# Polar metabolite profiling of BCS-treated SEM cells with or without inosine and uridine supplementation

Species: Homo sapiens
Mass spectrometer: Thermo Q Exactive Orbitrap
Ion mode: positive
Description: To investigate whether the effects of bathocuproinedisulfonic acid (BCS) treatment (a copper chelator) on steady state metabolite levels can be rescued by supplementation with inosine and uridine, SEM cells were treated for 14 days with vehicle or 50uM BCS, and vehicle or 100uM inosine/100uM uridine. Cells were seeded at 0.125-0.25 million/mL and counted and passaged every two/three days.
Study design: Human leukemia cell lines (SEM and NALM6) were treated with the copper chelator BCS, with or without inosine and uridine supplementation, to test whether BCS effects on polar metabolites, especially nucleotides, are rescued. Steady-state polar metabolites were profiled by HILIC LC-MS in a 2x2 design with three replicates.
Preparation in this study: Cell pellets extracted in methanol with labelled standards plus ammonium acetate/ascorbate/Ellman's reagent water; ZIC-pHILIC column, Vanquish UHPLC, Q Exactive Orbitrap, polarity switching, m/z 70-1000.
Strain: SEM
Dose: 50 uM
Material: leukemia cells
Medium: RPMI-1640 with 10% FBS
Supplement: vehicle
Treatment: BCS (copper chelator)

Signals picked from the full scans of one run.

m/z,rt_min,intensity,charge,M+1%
126.055,5.48,7.1e4,-,-
139.050,5.48,6.8e4,-,-
244.154,5.48,6.6e4,-,-
366.985,5.48,6.3e4,-,-
72.044,5.50,1.9e5,-,-
138.076,5.50,1.8e5,-,-
112.087,5.50,1.1e5,-,-
773.586,5.50,9.7e4,-,-
171.076,5.50,6.9e4,-,-
702.539,5.50,6.6e4,-,-
291.253,5.50,6.4e4,-,-
143.082,5.52,3.3e5,-,-
130.086,5.52,2.6e5,-,-
233.065,5.52,1.5e5,-,-
153.042,5.52,8.7e4,-,-
103.039,5.52,8.0e4,-,-
814.686,5.52,7.9e4,-,-
350.157,5.52,6.9e4,-,-
447.347,5.52,6.8e4,-,-
254.211,5.52,6.7e4,-,-
127.073,5.52,5.5e4,-,-
104.071,5.53,4.4e5,-,-
155.154,5.53,1.3e5,-,-
124.039,5.53,8.7e4,-,-
745.592,5.53,7.6e4,-,-
172.170,5.53,6.9e4,-,-
283.190,5.53,5.8e4,-,-
274.274,5.55,7.5e4,-,-
179.126,5.57,3.0e5,-,-
220.101,5.57,7.0e4,-,-
194.055,5.59,1.2e5,-,-
119.081,5.59,1.0e5,-,-
123.080,5.59,9.3e4,-,-
142.050,5.59,8.7e4,-,-
85.028,5.59,7.2e4,-,-
120.044,5.59,7.1e4,-,-
484.254,5.59,7.0e4,-,-
790.557,5.59,6.6e4,-,-
278.087,5.61,1.1e5,-,-
173.056,5.61,5.3e4,-,-
90.055,5.63,2.5e5,-,-
119.085,5.63,1.7e5,-,-
192.041,5.63,7.3e4,-,-
271.095,5.63,6.7e4,-,-
338.089,5.63,6.2e4,-,-
320.078,5.65,1.4e5,-,-
217.118,5.65,8.6e4,-,-
203.055,5.65,6.5e4,-,-
337.329,5.65,5.9e4,-,-
87.735,5.65,5.2e4,-,-
156.029,5.67,3.1e5,-,-
164.055,5.67,1.3e5,-,-
261.060,5.67,8.1e4,-,-
142.086,5.67,6.9e4,-,-
210.061,5.69,4.6e5,-,-
294.081,5.69,2.2e5,-,-
276.071,5.69,2.1e5,-,-
275.087,5.69,1.5e5,-,-
366.066,5.69,1.4e5,-,-
191.066,5.69,1.2e5,-,-
215.066,5.69,1.1e5,-,-
166.071,5.69,1.1e5,-,-
146.045,5.71,3.5e5,-,-
185.165,5.71,1.6e5,-,-
444.044,5.71,1.1e5,-,-
260.076,5.71,8.3e4,-,-
156.102,5.73,3.9e5,-,-
123.097,5.73,2.8e5,-,-
250.092,5.73,1.7e5,-,-
134.118,5.73,1.6e5,-,-
205.118,5.73,1.5e5,-,-
691.995,5.73,1.3e5,-,-
232.043,5.73,9.8e4,-,-
211.181,5.73,8.2e4,-,-
182.081,5.73,6.7e4,-,-
182.190,5.75,3.4e5,-,-
152.057,5.75,3.2e5,-,-
116.066,5.75,2.5e5,-,-
209.077,5.75,1.2e5,-,-
520.073,5.75,1.1e5,-,-
199.144,5.75,8.7e4,-,-
448.233,5.75,8.1e4,-,-
354.248,5.75,7.8e4,-,-
319.065,5.75,6.4e4,-,-
173.133,5.75,5.5e4,-,-
424.363,5.77,1.1e5,-,-
108.044,5.77,9.4e4,-,-
90.659,5.77,7.3e4,-,-
230.066,5.77,7.0e4,-,-
220.082,5.77,6.8e4,-,-
413.994,5.79,2.3e5,-,-
514.059,5.79,1.0e5,-,-
118.090,5.79,9.1e4,-,-
235.100,5.79,9.1e4,-,-
155.107,5.79,7.2e4,-,-
238.090,5.79,6.8e4,-,-
548.504,5.79,6.6e4,-,-
118.052,5.79,6.3e4,-,-
333.300,5.79,6.3e4,-,-
173.165,5.80,2.8e5,-,-
188.128,5.80,9.7e4,-,-
548.010,5.80,9.0e4,-,-
194.085,5.80,7.5e4,-,-
84.509,5.82,1.2e5,-,-
150.112,5.82,9.6e4,-,-
290.240,5.82,8.7e4,-,-
274.274,5.82,8.5e4,-,-
730.573,5.82,7.9e4,-,-
138.091,5.82,7.2e4,-,-
445.177,5.82,6.9e4,-,-
780.587,5.82,6.9e4,-,-
280.100,5.82,6.6e4,-,-
116.038,5.84,5.1e5,-,-
132.138,5.84,3.3e5,-,-
116.079,5.84,1.9e5,-,-
452.929,5.84,1.2e5,-,-
203.175,5.84,1.1e5,-,-
546.031,5.84,7.8e4,-,-
241.154,5.86,6.8e5,1,16
410.073,5.86,3.7e5,-,-
428.084,5.86,3.6e5,-,-
116.063,5.86,2.8e5,-,-
116.102,5.86,2.2e5,-,-
116.060,5.86,1.1e5,-,-
433.331,5.86,1.0e5,-,-
489.361,5.86,8.1e4,-,-
192.108,5.86,5.9e4,-,-
362.157,5.86,5.7e4,-,-
116.062,5.88,1.9e5,-,-
384.295,5.88,1.3e5,-,-
116.065,5.90,4.9e5,-,-
118.077,5.90,2.5e5,-,-
114.055,5.90,7.3e4,-,-
142.086,5.90,6.5e4,-,-
168.066,5.90,6.4e4,-,-
450.933,5.92,8.1e5,1,17
128.143,5.92,3.2e5,-,-
157.097,5.92,3.1e5,-,-
359.253,5.92,2.5e5,-,-
466.907,5.92,2.1e5,-,-
506.257,5.92,1.0e5,-,-
512.416,5.92,9.6e4,-,-
696.950,5.92,8.5e4,-,-
71.069,5.94,3.3e5,-,-
501.390,5.94,2.5e5,-,-
242.222,5.94,2.0e5,-,-
779.518,5.94,1.4e5,-,-
343.259,5.94,1.3e5,-,-
120.044,5.94,8.4e4,-,-
485.394,5.94,7.1e4,-,-
514.314,5.96,1.2e5,-,-
400.305,5.96,1.1e5,-,-
166.123,5.96,8.6e4,-,-
152.071,5.96,6.6e4,-,-
518.369,5.98,2.0e5,-,-
614.482,5.98,9.6e4,-,-
186.124,5.98,9.3e4,-,-
152.047,5.98,8.8e4,-,-
814.686,5.98,8.2e4,-,-
201.160,5.98,7.6e4,-,-
228.232,5.98,7.6e4,-,-
522.252,5.98,6.6e4,-,-
87.399,5.98,6.3e4,-,-
800.613,5.98,5.5e4,-,-
117.068,6.00,7.4e5,-,-
544.015,6.00,4.0e5,1,23
778.515,6.00,2.4e5,-,-
459.974,6.00,2.4e5,-,-
440.943,6.00,2.3e5,-,-
118.123,6.00,1.7e5,-,-
512.043,6.00,1.6e5,-,-
261.131,6.00,1.2e5,-,-
213.160,6.00,1.1e5,-,-
846.903,6.00,1.1e5,-,-
286.248,6.00,9.4e4,-,-
396.199,6.00,8.9e4,-,-
267.084,6.00,8.5e4,-,-
370.279,6.00,7.5e4,-,-
453.405,6.00,7.3e4,-,-
237.170,6.00,6.6e4,-,-
196.133,6.00,6.2e4,-,-
157.170,6.02,4.7e5,-,-
620.436,6.02,2.8e5,-,-
122.080,6.02,1.4e5,-,-
469.399,6.02,1.3e5,-,-
159.149,6.02,1.2e5,-,-
163.112,6.02,1.0e5,-,-
138.055,6.02,8.4e4,-,-
435.219,6.02,7.6e4,-,-
419.113,6.02,7.5e4,-,-
240.152,6.02,7.2e4,-,-
155.107,6.02,7.1e4,-,-
121.081,6.04,6.4e5,-,-
88.112,6.04,5.8e5,-,-
295.211,6.04,1.8e5,-,-
116.082,6.04,1.5e5,-,-
766.532,6.04,8.8e4,-,-
115.123,6.04,6.6e4,-,-
798.633,6.04,5.9e4,-,-
116.037,6.05,7.6e5,-,-
